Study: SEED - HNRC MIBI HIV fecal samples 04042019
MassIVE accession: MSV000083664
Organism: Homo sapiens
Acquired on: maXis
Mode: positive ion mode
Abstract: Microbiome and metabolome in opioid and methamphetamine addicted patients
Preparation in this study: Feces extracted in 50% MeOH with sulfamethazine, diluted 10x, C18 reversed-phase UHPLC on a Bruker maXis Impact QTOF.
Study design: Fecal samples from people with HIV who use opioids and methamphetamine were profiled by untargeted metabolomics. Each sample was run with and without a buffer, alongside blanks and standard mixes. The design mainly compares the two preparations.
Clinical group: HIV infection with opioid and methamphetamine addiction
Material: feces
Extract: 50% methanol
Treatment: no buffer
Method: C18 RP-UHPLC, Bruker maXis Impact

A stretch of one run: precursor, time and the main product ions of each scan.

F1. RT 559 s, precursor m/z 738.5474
738.548|100.0,736.539|7.7,414.300|6.7,415.299|5.5,623.399|5.3,164.918|5.2,184.885|4.1,735.527|4.0,339.270|3.8,321.251|3.7

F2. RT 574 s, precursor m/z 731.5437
731.543|100.0,454.293|2.5,716.524|2.2,310.321|1.2,268.297|1.1,710.368|1.1,455.296|1.0,729.528|1.0,165.089|0.9,184.890|0.8

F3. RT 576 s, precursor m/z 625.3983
622.028|100.0,623.031|24.2,540.005|12.0,625.396|11.9,477.989|4.4,558.016|3.6,393.971|3.1,475.992|3.1,415.971|2.4,541.005|2.2

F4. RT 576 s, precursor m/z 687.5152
687.517|100.0,668.351|8.4,670.349|4.2,625.419|4.2,685.435|2.3,626.415|2.3,669.349|2.0,344.047|1.9,414.300|1.4,284.817|1.3

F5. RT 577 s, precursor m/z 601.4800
601.479|100.0,324.205|32.3,319.224|30.7,583.469|29.2,301.214|15.1,584.477|11.3,321.239|10.5,267.130|10.0,325.207|8.5,320.227|7.8

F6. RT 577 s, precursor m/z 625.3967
622.029|100.0,623.032|20.5,625.393|14.4,540.006|12.9,477.986|5.5,558.011|2.8,393.970|2.7,455.988|2.6,475.993|2.2,541.007|2.1

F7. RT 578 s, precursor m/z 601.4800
601.477|100.0,583.469|40.1,319.225|28.1,324.202|28.1,584.472|18.0,301.214|17.7,267.132|13.5,302.217|6.6,325.205|6.0,320.228|5.9

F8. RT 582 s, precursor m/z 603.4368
603.437|100.0,324.203|94.3,601.423|39.9,267.132|26.8,601.484|25.0,325.208|24.4,557.501|10.8,319.227|10.1,356.196|7.8,326.216|5.8

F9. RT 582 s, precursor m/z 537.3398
537.341|100.0,282.280|26.1,264.269|13.6,299.299|6.7,499.278|4.6,283.283|4.5,184.886|4.2,281.297|3.8,311.294|2.8,149.130|2.8

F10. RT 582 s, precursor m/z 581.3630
581.366|100.0,578.485|35.3,579.484|5.8,324.261|5.0,295.221|4.6,282.279|4.5,577.482|4.0,302.220|3.6,296.226|3.3,323.254|3.2

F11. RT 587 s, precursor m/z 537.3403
537.339|100.0,282.278|19.5,327.227|16.9,499.373|12.4,217.119|8.3,299.303|7.0,281.294|6.4,264.269|5.3,283.282|5.0,500.371|4.6

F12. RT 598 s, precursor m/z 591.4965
591.497|100.0,588.554|18.5,309.239|17.0,589.481|16.0,323.254|11.6,589.552|7.4,321.239|6.2,310.241|5.5,324.254|5.4,80.947|4.2
